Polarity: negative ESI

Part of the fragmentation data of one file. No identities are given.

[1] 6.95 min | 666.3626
666.3624 = 100

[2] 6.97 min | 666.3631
666.3684 = 100; 579.3317 = 47; 256.2367 = 13; 255.2334 = 37; 202.1171 = 10
201.1136 = 16; 187.0978 = 9; 152.9960 = 12; 126.1007 = 9; 125.0973 = 24

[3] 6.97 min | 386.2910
386.2909 = 100

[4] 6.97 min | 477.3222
477.3222 = 100

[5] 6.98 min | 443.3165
443.3170 = 100; 399.2813 = 9; 381.3184 = 11

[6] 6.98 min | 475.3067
475.3063 = 100

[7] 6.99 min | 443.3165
443.3167 = 100; 399.2823 = 11; 381.3188 = 11

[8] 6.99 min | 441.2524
441.2522 = 100; 96.9602 = 15

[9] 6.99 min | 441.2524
441.2525 = 100; 96.9601 = 16

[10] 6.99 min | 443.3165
443.3196 = 100

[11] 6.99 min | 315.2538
315.2539 = 100

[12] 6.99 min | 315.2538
315.2543 = 100; 72.9929 = 31

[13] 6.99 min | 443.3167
443.3167 = 100

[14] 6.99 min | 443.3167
443.3201 = 100; 399.2838 = 12; 381.3210 = 8

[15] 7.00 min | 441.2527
441.2526 = 100; 96.9601 = 15

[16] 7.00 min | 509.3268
509.3295 = 100; 465.3378 = 15; 281.2484 = 9; 196.8946 = 24; 79.9572 = 10
78.9589 = 14

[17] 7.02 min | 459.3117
459.3117 = 100

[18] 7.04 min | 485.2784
485.2780 = 100; 96.9601 = 14

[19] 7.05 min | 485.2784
485.2780 = 100; 96.9601 = 15

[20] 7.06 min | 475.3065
475.3063 = 100; 59.0135 = 22

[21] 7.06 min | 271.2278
271.2281 = 100; 225.2225 = 30

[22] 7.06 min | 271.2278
271.2281 = 100; 225.2226 = 30

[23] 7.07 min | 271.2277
271.2280 = 100; 225.2225 = 28

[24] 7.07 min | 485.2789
485.2790 = 100

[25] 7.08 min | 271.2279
271.2280 = 100; 225.2225 = 50

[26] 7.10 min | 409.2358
409.2357 = 100

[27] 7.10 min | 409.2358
409.2316 = 51; 152.9958 = 100; 78.9589 = 18

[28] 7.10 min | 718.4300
718.4302 = 100

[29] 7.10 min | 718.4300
718.4255 = 57; 658.4097 = 100; 279.2329 = 54; 171.1027 = 100; 78.9588 = 7

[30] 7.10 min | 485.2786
485.2784 = 100; 96.9602 = 16

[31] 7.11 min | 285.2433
285.2434 = 100

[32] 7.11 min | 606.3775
606.3776 = 100

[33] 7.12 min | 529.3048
529.3052 = 100; 96.9601 = 14

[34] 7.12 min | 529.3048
529.3054 = 100; 96.9601 = 16

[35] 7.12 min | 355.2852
355.2851 = 100

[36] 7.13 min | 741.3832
741.3832 = 100

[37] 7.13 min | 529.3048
529.3054 = 100; 96.9601 = 16

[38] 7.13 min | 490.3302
490.3310 = 100; 454.3539 = 30

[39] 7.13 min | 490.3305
490.3327 = 100; 454.3540 = 29

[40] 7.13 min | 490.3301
490.3317 = 100; 454.3537 = 38

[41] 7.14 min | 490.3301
490.3301 = 100; 445.2958 = 5; 442.3041 = 30; 441.3007 = 100

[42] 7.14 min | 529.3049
529.3053 = 100; 96.9601 = 17

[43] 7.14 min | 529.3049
529.3054 = 100; 96.9601 = 15

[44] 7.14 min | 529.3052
529.3058 = 100; 96.9603 = 14

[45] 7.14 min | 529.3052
529.3059 = 100; 96.9602 = 15

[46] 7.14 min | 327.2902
327.2905 = 100; 281.2845 = 2

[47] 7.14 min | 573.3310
573.3318 = 100; 96.9601 = 12

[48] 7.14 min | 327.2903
327.2907 = 100; 281.2848 = 4

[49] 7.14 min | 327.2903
327.2909 = 100; 281.2859 = 4

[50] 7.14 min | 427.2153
427.2154 = 100

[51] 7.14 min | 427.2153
427.2163 = 93; 423.1846 = 4; 409.2055 = 21; 116.9287 = 100; 115.9208 = 60
99.9258 = 52

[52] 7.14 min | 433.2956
433.2957 = 100; 429.3015 = 15

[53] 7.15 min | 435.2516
435.2517 = 9; 409.2361 = 13; 328.2939 = 22; 327.2906 = 100; 271.2279 = 16
144.9234 = 7; 134.8946 = 13; 116.9285 = 41; 115.9207 = 31; 112.9856 = 8

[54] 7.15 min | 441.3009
441.3041 = 69; 397.3124 = 71; 379.3010 = 47; 327.2697 = 100; 325.2537 = 27

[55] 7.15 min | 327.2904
327.2911 = 100; 281.2853 = 4

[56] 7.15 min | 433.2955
433.2960 = 100; 389.3062 = 23; 345.3163 = 10; 152.9960 = 46; 78.9589 = 9

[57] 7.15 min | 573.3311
573.3318 = 100; 96.9601 = 15

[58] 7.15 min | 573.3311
573.3317 = 100; 96.9602 = 15

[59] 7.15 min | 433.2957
433.2980 = 66; 389.3063 = 15; 345.3163 = 7; 171.0064 = 4; 152.9959 = 100
78.9590 = 20

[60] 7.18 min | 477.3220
477.3256 = 100; 459.3118 = 35; 59.0135 = 53

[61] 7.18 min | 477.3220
477.3252 = 100; 459.3120 = 35; 409.2360 = 22; 317.2484 = 23; 152.9957 = 26
59.0135 = 63

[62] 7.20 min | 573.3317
573.3318 = 100; 434.2989 = 7; 433.2957 = 26

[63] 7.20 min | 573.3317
573.3323 = 100; 96.9602 = 15

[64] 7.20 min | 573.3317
573.3322 = 100; 96.9602 = 15

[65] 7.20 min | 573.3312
573.3318 = 100; 96.9601 = 18

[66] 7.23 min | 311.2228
311.2229 = 100

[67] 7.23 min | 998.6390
998.6397 = 100; 812.5148 = 6; 694.4882 = 11; 550.3615 = 10; 396.2619 = 12
327.2404 = 7; 309.2298 = 5; 297.2184 = 5; 296.1981 = 6; 270.2191 = 6

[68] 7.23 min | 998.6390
998.6408 = 100; 694.4885 = 11; 550.3606 = 9; 396.2617 = 14; 296.1989 = 7
270.2189 = 7

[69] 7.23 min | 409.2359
409.2358 = 100

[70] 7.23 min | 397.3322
397.3324 = 100; 59.0135 = 23

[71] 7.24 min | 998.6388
998.6388 = 100

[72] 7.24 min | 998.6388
998.6394 = 100; 840.5056 = 5; 812.5136 = 6; 694.4874 = 11; 550.3616 = 12
396.2616 = 15; 327.2399 = 6; 309.2296 = 5; 296.1977 = 7; 270.2189 = 7

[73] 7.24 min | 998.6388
998.6406 = 100; 840.5101 = 7; 694.4898 = 11; 550.3617 = 12; 396.2623 = 17
327.2404 = 7; 309.2297 = 6; 297.2181 = 6; 296.1981 = 6; 270.2196 = 7

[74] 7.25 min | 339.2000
339.1999 = 100

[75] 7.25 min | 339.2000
339.2005 = 100; 183.0123 = 4

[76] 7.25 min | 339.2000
339.2005 = 100; 183.0123 = 4

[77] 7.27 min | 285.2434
285.2436 = 100; 239.2381 = 25

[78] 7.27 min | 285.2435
285.2435 = 100

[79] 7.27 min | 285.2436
285.2440 = 100; 239.2384 = 26

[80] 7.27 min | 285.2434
285.2438 = 100; 239.2382 = 47

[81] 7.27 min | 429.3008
429.3009 = 100

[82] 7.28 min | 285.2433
285.2438 = 100; 239.2382 = 27

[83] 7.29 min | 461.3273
461.3272 = 100

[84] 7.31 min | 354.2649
354.2648 = 100

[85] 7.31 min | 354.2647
354.2650 = 100; 84.0453 = 93

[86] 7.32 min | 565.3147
565.3148 = 100

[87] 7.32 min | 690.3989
690.3991 = 100

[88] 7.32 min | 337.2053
337.2056 = 100; 96.9601 = 13

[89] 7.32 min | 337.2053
337.2056 = 100; 96.9601 = 7

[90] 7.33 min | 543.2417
543.2421 = 74; 525.2323 = 13; 416.1660 = 12; 386.1556 = 6; 116.9287 = 79
115.9208 = 29; 99.9259 = 100

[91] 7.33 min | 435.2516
435.2518 = 100

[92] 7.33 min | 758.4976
758.4978 = 100

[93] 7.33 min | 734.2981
734.2981 = 100

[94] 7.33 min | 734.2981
734.2988 = 100; 255.2332 = 6; 233.9265 = 3; 196.8952 = 10; 180.9004 = 4
179.8925 = 8; 178.8851 = 3; 171.1029 = 4; 115.9207 = 3; 78.9589 = 12

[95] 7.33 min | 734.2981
734.2980 = 100; 255.2326 = 6; 196.8948 = 12; 179.8921 = 8; 78.9590 = 12

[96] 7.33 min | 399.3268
399.3268 = 100; 397.3323 = 3

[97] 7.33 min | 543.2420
543.2424 = 100; 525.2318 = 10; 416.1664 = 11; 415.1584 = 2; 386.1559 = 3
116.9286 = 37; 115.9208 = 12; 99.9258 = 20

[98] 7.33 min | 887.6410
887.6410 = 100

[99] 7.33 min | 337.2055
337.2058 = 100; 96.9602 = 13

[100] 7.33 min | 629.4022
629.4022 = 100

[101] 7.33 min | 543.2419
543.2419 = 9; 445.3227 = 5; 444.3198 = 32; 443.3166 = 100; 432.2835 = 4
431.2802 = 14; 400.3300 = 6; 399.3266 = 22

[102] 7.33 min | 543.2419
543.2425 = 65; 525.2309 = 14; 416.1661 = 15; 415.1597 = 3; 386.1548 = 6
116.9285 = 80; 115.9206 = 30; 99.9258 = 100

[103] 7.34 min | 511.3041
511.3037 = 100

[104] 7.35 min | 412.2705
412.2705 = 78; 340.2038 = 3; 339.2004 = 17; 338.2090 = 17; 337.2056 = 100

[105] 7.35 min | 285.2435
285.2439 = 100; 239.2383 = 27

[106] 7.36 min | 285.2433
285.2434 = 100; 239.2378 = 26

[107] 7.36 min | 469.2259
469.2259 = 8; 371.3065 = 3; 370.3041 = 24; 369.3008 = 100

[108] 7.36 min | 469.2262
469.2267 = 100; 451.2145 = 7; 439.2165 = 4; 116.9286 = 20; 115.9208 = 6
99.9258 = 7

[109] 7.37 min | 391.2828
391.2829 = 100

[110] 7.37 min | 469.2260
469.2265 = 100; 451.2157 = 13; 116.9286 = 91; 115.9207 = 32; 99.9258 = 42

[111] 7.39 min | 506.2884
506.2885 = 100

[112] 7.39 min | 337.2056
337.2060 = 100; 96.9602 = 12

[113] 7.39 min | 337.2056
337.2059 = 100; 96.9602 = 8

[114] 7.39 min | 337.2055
337.2056 = 100

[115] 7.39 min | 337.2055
337.2060 = 100; 122.9762 = 1; 96.9601 = 13; 75.0086 = 1

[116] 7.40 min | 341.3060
341.3065 = 100; 341.2034 = 4

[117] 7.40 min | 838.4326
838.4330 = 100; 836.4390 = 5

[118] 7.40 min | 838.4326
838.4332 = 100; 820.4232 = 5; 778.3887 = 10; 279.2329 = 29; 196.8949 = 10
179.8922 = 6; 152.9958 = 5; 141.9600 = 6; 99.9258 = 4; 78.9589 = 12
